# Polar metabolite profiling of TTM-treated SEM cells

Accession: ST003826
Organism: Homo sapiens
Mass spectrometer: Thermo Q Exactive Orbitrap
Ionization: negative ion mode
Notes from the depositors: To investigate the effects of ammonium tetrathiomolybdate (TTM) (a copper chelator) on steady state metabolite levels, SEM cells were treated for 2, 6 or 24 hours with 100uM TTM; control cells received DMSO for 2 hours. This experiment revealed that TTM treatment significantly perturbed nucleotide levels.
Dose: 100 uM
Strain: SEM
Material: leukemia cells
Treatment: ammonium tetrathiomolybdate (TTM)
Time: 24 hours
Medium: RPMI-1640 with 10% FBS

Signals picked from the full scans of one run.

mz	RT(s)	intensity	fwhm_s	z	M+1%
216.933	186	5.7e5	27	-	-
282.061	186	4.7e5	15	-	-
133.994	186	3.2e5	64	-	-
227.056	186	3.1e5	42	-	-
109.029	186	2.7e5	7	-	-
198.989	186	2.7e5	20	-	-
199.982	186	2.2e5	15	-	-
183.066	186	1.9e5	16	-	-
365.974	187	2.7e6	23	1	16
147.030	187	1.6e6	16	-	-
243.050	187	1.4e6	28	-	-
228.051	187	1.1e6	14	-	-
231.050	187	1.1e6	17	-	-
234.061	187	7.1e5	17	-	-
551.017	187	4.7e5	10	-	-
149.993	187	4.0e5	14	-	-
549.953	187	2.9e5	35	-	-
296.077	187	2.5e5	27	-	-
124.991	189	2.4e6	12	-	-
171.029	189	1.0e6	21	-	-
167.994	189	6.1e5	13	-	-
122.994	189	5.3e5	22	-	-
165.067	189	3.4e5	20	-	-
73.029	189	3.4e5	21	-	-
117.055	189	3.1e5	9	-	-
165.055	189	2.7e5	21	-	-
238.071	189	2.4e5	27	-	-
135.056	190	2.9e6	21	-	-
151.051	190	8.8e5	22	-	-
148.023	190	3.9e5	59	-	-
197.045	190	3.5e5	35	-	-
276.044	190	3.0e5	12	-	-
158.045	190	2.6e5	21	-	-
99.045	190	2.6e5	15	-	-
380.055	191	8.6e5	24	-	-
212.056	191	7.8e5	42	-	-
112.986	191	6.2e5	7	-	-
167.035	191	5.7e5	40	-	-
107.061	191	5.5e5	9	-	-
404.928	191	3.8e5	13	-	-
274.984	191	3.8e5	13	-	-
165.996	192	4.6e5	69	-	-
101.024	192	4.1e5	23	-	-
99.009	192	3.3e5	12	-	-
183.077	192	2.9e5	23	-	-
71.014	192	2.6e5	8	-	-
275.040	193	2.2e6	18	-	-
327.028	193	9.5e5	24	-	-
135.030	193	6.2e5	8	-	-
400.948	193	4.7e5	14	-	-
169.987	193	3.9e5	8	-	-
247.045	193	3.4e5	39	-	-
315.035	193	2.6e5	36	-	-
209.009	194	2.4e6	18	-	-
426.984	194	1.0e6	8	-	-
411.963	194	5.0e5	16	-	-
170.009	194	4.4e5	20	-	-
164.035	194	3.9e5	44	-	-
133.040	194	3.3e5	8	-	-
367.970	194	3.3e5	17	-	-
608.887	194	3.2e5	15	-	-
153.067	195	1.8e6	18	-	-
876.866	195	1.3e6	16	-	-
526.860	195	7.7e5	22	-	-
184.951	195	7.6e5	15	-	-
878.863	195	4.9e5	10	-	-
136.059	195	3.7e5	12	-	-
74.025	195	2.2e5	54	-	-
109.040	197	3.3e6	5	-	-
123.056	197	2.7e6	18	-	-
121.040	197	2.4e6	17	-	-
91.030	197	1.5e6	5	-	-
171.067	197	9.9e5	8	-	-
427.969	197	9.3e5	17	-	-
159.066	197	7.5e5	11	-	-
122.024	197	6.2e5	46	-	-
105.019	197	5.6e5	22	-	-
213.981	197	4.7e5	9	-	-
215.056	197	4.2e5	15	-	-
111.045	197	3.1e5	22	-	-
84.975	197	3.0e5	9	-	-
112.040	197	2.8e5	28	-	-
166.051	198	1.2e6	18	-	-
448.918	199	1.3e6	18	-	-
181.991	199	4.4e5	69	-	-
182.964	200	9.7e5	53	-	-
184.952	201	1.2e6	10	-	-
152.982	201	1.1e6	17	-	-
431.931	201	7.4e5	20	-	-
89.024	201	7.3e5	25	-	-
877.867	201	5.6e5	15	-	-
98.991	201	5.1e5	14	-	-
116.964	201	3.3e5	13	-	-
384.942	202	2.3e6	26	-	-
106.736	202	1.7e6	20	-	-
111.056	202	1.2e6	16	-	-
271.045	202	7.6e5	54	-	-
213.962	202	7.5e5	6	-	-
172.953	202	7.4e5	18	-	-
454.967	202	7.0e5	14	-	-
184.978	202	6.6e5	15	-	-
187.964	202	5.6e5	13	-	-
187.024	202	5.4e5	20	-	-
364.985	202	4.0e5	16	-	-
134.007	202	3.4e5	17	-	-
261.958	203	2.9e6	23	-	-
108.975	203	1.1e6	22	-	-
293.952	203	1.1e6	13	-	-
106.996	203	1.1e6	11	-	-
213.466	203	8.0e5	7	-	-
426.703	203	6.6e5	16	-	-
113.024	203	6.4e5	65	-	-
301.056	203	5.0e5	29	-	-
82.996	205	2.4e6	39	-	-
302.966	205	1.4e6	25	-	-
427.176	205	8.9e5	5	-	-
167.958	205	7.4e5	13	-	-
144.958	206	1.4e6	21	-	-
123.998	206	1.4e6	14	-	-
92.014	206	1.1e6	15	-	-
125.997	206	5.1e5	18	-	-
200.955	207	1.8e6	26	-	-
139.963	207	1.6e6	25	-	-
113.960	207	1.5e6	25	-	-
212.964	208	3.3e6	30	-	-
169.007	208	7.1e5	24	-	-
166.984	208	4.8e5	81	-	-
185.960	209	2.7e6	33	-	-
825.910	209	2.1e6	20	-	-
184.061	209	1.8e6	10	-	-
108.994	209	1.0e6	20	-	-
185.009	209	8.3e5	15	-	-
175.024	210	1.5e6	9	-	-
199.948	210	9.0e5	20	-	-
618.954	212	1.9e6	13	-	-
190.969	212	1.6e6	18	-	-
291.949	212	8.9e5	18	-	-
127.003	214	3.0e6	21	-	-
155.962	214	1.5e6	28	-	-
239.019	214	1.4e6	13	-	-
91.437	214	8.8e5	13	-	-
187.960	215	2.3e6	20	-	-
826.908	215	1.2e6	13	-	-
170.979	215	1.1e6	9	-	-
494.889	216	2.3e6	25	-	-
126.986	216	1.6e6	14	-	-
416.946	217	1.9e6	21	-	-
257.869	217	1.6e6	10	-	-
795.937	217	1.4e6	13	-	-
155.976	218	2.6e6	26	-	-
159.985	220	2.2e6	11	-	-
212.017	220	2.2e6	13	-	-
138.968	221	3.0e6	14	-	-
105.022	221	1.8e6	16	-	-
257.959	222	2.7e6	7	-	-
259.969	223	2.3e6	14	-	-
395.173	223	1.9e6	15	-	-
140.990	223	1.7e6	14	-	-
214.995	223	1.6e6	11	-	-
205.973	224	2.7e6	14	-	-
230.994	224	2.3e6	14	-	-
257.955	224	1.6e6	13	-	-
231.954	224	1.2e6	31	-	-
188.983	225	1.9e6	13	-	-
812.920	229	2.9e6	22	-	-
198.014	229	1.7e6	10	-	-
201.996	229	1.6e6	9	-	-
261.989	230	2.4e6	14	-	-
154.003	230	2.4e6	20	-	-
156.001	230	2.1e6	30	-	-
141.985	230	2.0e6	18	-	-
257.871	231	2.8e6	13	-	-
126.986	232	1.9e6	8	-	-
173.006	233	2.7e6	16	-	-
241.974	235	1.8e6	10	-	-
229.015	236	3.3e6	16	-	-
228.007	236	2.4e6	17	-	-
140.990	236	2.3e6	5	-	-
261.988	237	2.5e6	13	-	-
169.995	238	3.1e6	15	-	-
176.983	240	2.4e6	30	-	-
138.991	243	3.3e6	22	-	-
153.989	243	2.5e6	34	-	-
168.045	244	2.8e6	33	-	-
215.987	245	2.0e6	6	-	-
170.991	246	3.1e6	18	-	-
75.008	246	2.7e6	15	-	-
230.994	249	3.3e6	23	-	-
394.752	249	2.4e6	17	-	-
226.008	251	3.4e6	54	-	-
139.023	251	3.0e6	72	-	-
159.984	252	3.0e6	9	-	-
202.013	252	2.3e6	11	-	-
141.985	253	2.6e6	8	-	-
82.996	253	2.1e6	10	-	-
176.983	254	2.6e6	15	-	-
198.985	257	3.0e6	24	-	-
228.007	257	2.7e6	52	-	-
178.987	259	3.1e6	28	-	-
243.984	259	3.0e6	5	-	-
207.982	260	2.7e6	13	-	-
91.731	260	2.4e6	84	-	-
230.994	261	3.3e6	41	-	-
189.979	261	2.6e6	16	-	-
247.977	264	1.9e6	12	-	-
199.991	266	2.4e6	9	-	-
233.976	268	2.9e6	78	-	-
229.015	268	2.7e6	10	-	-
395.173	271	3.4e6	60	-	-
178.986	271	2.8e6	21	-	-
168.045	272	3.2e6	8	-	-
214.995	274	3.4e6	49	-	-
181.991	277	2.0e6	20	-	-
243.984	279	2.9e6	30	-	-
198.985	279	2.8e6	8	-	-
234.969	282	3.2e6	85	-	-
257.870	282	3.1e6	15	-	-
88.107	282	2.8e6	43	-	-
140.990	283	2.5e6	49	-	-
78.905	283	2.3e6	82	-	-
88.105	284	3.3e6	76	-	-
194.011	287	3.0e6	16	-	-
168.045	290	2.5e6	13	-	-
154.993	291	2.6e6	24	-	-
226.009	292	2.6e6	12	-	-
260.969	293	3.0e6	16	-	-
206.989	294	3.4e6	10	-	-
259.970	294	3.1e6	13	-	-
234.984	294	2.5e6	14	-	-
196.040	295	1.9e6	23	-	-
277.989	297	2.5e6	14	-	-
378.970	300	2.2e6	10	-	-
316.039	302	3.2e6	21	-	-
199.022	302	2.5e6	17	-	-
214.009	302	1.3e6	7	-	-
230.008	304	2.5e6	16	-	-
245.971	304	1.9e6	15	-	-
80.965	305	2.4e6	30	-	-
123.008	306	1.6e6	20	-	-
129.019	308	2.0e6	11	-	-
261.973	308	1.7e6	20	-	-
142.963	309	1.2e6	30	-	-
790.970	309	1.2e6	12	-	-
289.953	309	9.4e5	16	-	-
233.976	309	9.3e5	16	-	-
91.022	309	8.2e5	10	-	-
117.019	310	1.4e6	8	-	-
258.092	310	1.3e6	14	-	-
212.017	310	1.1e6	12	-	-
292.964	312	3.4e6	33	-	-
126.968	312	3.1e6	22	-	-
198.001	312	1.4e6	37	-	-
395.179	313	2.0e6	17	-	-
382.947	313	1.7e6	15	-	-
157.061	313	1.3e6	14	-	-
641.945	313	1.3e6	13	-	-
566.977	313	1.1e6	14	-	-
150.002	313	8.2e5	15	-	-
155.976	313	7.8e5	9	-	-
335.061	314	3.1e6	31	-	-
166.054	314	1.8e6	46	-	-
257.959	314	1.4e6	24	-	-
171.004	315	3.2e6	25	-	-
795.937	315	1.3e6	10	-	-
271.034	315	1.1e6	12	-	-
761.969	315	1.1e6	16	-	-
273.998	316	1.1e6	17	-	-
154.993	316	7.1e5	12	-	-
145.014	317	2.0e6	32	-	-
395.933	317	1.3e6	8	-	-
310.977	317	9.8e5	17	-	-
168.030	318	5.6e5	10	-	-
100.040	320	1.3e6	15	-	-
823.913	320	1.1e6	22	-	-
206.989	320	1.0e6	32	-	-
76.748	320	6.0e5	7	-	-
232.985	321	1.2e6	21	-	-
395.022	321	1.2e6	8	-	-
202.986	321	9.5e5	9	-	-
364.999	321	9.5e5	7	-	-
71.014	321	8.6e5	14	-	-
168.045	322	6.0e5	6	-	-
182.964	323	8.1e5	15	-	-
98.024	324	2.4e6	17	-	-
824.909	324	8.4e5	12	-	-
188.983	324	6.9e5	18	-	-
154.014	325	2.4e6	12	-	-
270.061	325	1.3e6	14	-	-
178.987	325	8.7e5	16	-	-
173.027	325	8.7e5	7	-	-
113.024	325	7.4e5	10	-	-
135.945	325	6.7e5	9	-	-
134.007	327	1.2e6	39	-	-
207.982	327	9.8e5	14	-	-
257.870	327	9.5e5	8	-	-
98.993	327	6.0e5	9	-	-
148.994	328	2.4e6	10	-	-
76.970	328	7.2e5	13	-	-
212.017	330	1.1e6	16	-	-
108.003	330	9.4e5	32	-	-
149.045	331	1.4e6	12	-	-
117.019	331	1.2e6	23	-	-
247.062	332	1.0e6	10	-	-
88.107	332	7.5e5	52	-	-
101.024	333	2.8e6	45	-	-
228.007	333	1.2e6	24	-	-
205.973	333	1.0e6	22	-	-
119.035	333	8.5e5	17	-	-
156.996	335	1.1e6	13	-	-
226.008	335	1.0e6	26	-	-
494.889	336	2.9e6	48	-	-
257.869	336	1.1e6	8	-	-
73.029	336	1.1e6	21	-	-
257.999	337	2.4e6	22	-	-
173.045	337	8.6e5	9	-	-
188.983	337	7.7e5	8	-	-
98.993	337	6.7e5	17	-	-
135.030	337	5.6e5	6	-	-
277.989	339	2.2e6	20	-	-
200.013	339	9.4e5	9	-	-
233.976	339	8.3e5	18	-	-
795.937	340	2.3e6	16	-	-
791.014	340	1.9e6	52	-	-
394.749	340	1.7e6	13	-	-
140.990	340	8.1e5	27	-	-
154.993	342	1.2e6	32	-	-
152.984	342	1.0e6	12	-	-
78.905	343	8.5e5	35	-	-
625.949	345	2.1e6	82	-	-
138.988	345	1.7e6	25	-	-
154.003	345	1.5e6	14	-	-
177.979	345	9.4e5	7	-	-
416.946	346	2.9e6	65	-	-
394.922	347	3.3e6	7	-	-
152.984	348	8.1e5	8	-	-
814.919	350	1.2e6	52	-	-
123.986	350	1.1e6	22	-	-
790.970	351	1.8e6	14	-	-
395.172	352	1.8e6	28	-	-
123.008	353	6.7e5	12	-	-
125.024	353	6.3e5	13	-	-
395.940	354	2.2e6	7	-	-
823.913	354	1.2e6	22	-	-
169.988	354	1.1e6	9	-	-
100.040	354	8.3e5	38	-	-
98.993	354	5.0e5	9	-	-
306.970	355	1.7e6	5	-	-
429.935	355	1.6e6	16	-	-
277.008	355	1.1e6	13	-	-
105.019	355	5.0e5	8	-	-
154.003	356	8.5e5	7	-	-
321.063	359	2.0e6	37	-	-
201.088	359	2.0e6	15	-	-
159.029	359	1.5e6	23	-	-
394.907	359	1.3e6	12	-	-
154.057	360	9.7e5	15	-	-
115.040	360	5.2e5	12	-	-
316.040	361	7.8e5	32	-	-
306.054	361	6.5e5	17	-	-
206.989	361	5.0e5	10	-	-
199.170	362	7.2e5	16	-	-
127.003	362	6.7e5	14	-	-
243.989	363	1.0e6	17	-	-
399.959	363	9.4e5	15	-	-
228.978	365	8.7e5	22	-	-
156.995	365	7.0e5	8	-	-
214.986	366	8.0e5	10	-	-
164.988	366	6.8e5	6	-	-
310.977	367	9.2e5	24	-	-
245.971	367	6.6e5	7	-	-
98.993	367	5.8e5	27	-	-
395.179	368	1.4e6	25	-	-
152.984	368	7.8e5	13	-	-
123.986	368	5.3e5	7	-	-
307.003	369	1.5e6	22	-	-
257.959	369	7.6e5	12	-	-
399.959	371	7.0e5	6	-	-
234.984	371	6.1e5	13	-	-
395.940	373	2.0e6	8	-	-
813.924	373	1.9e6	28	-	-
154.995	373	1.1e6	7	-	-
154.003	373	9.6e5	12	-	-
174.983	373	6.3e5	12	-	-
139.985	373	5.6e5	14	-	-
167.988	373	5.3e5	20	-	-
78.905	373	4.5e5	7	-	-
88.217	373	4.0e5	8	-	-
151.980	374	2.4e6	20	-	-
306.970	374	1.6e6	9	-	-
399.969	378	7.8e5	9	-	-
157.061	380	2.3e6	15	-	-
277.989	380	2.0e6	28	-	-
197.480	380	1.3e6	18	-	-
87.045	380	1.2e6	16	-	-
395.022	380	9.4e5	15	-	-
115.040	380	8.8e5	62	-	-
472.942	380	7.1e5	12	-	-
139.051	381	1.3e6	17	-	-
154.003	381	1.1e6	13	-	-
115.076	382	1.3e6	94	-	-
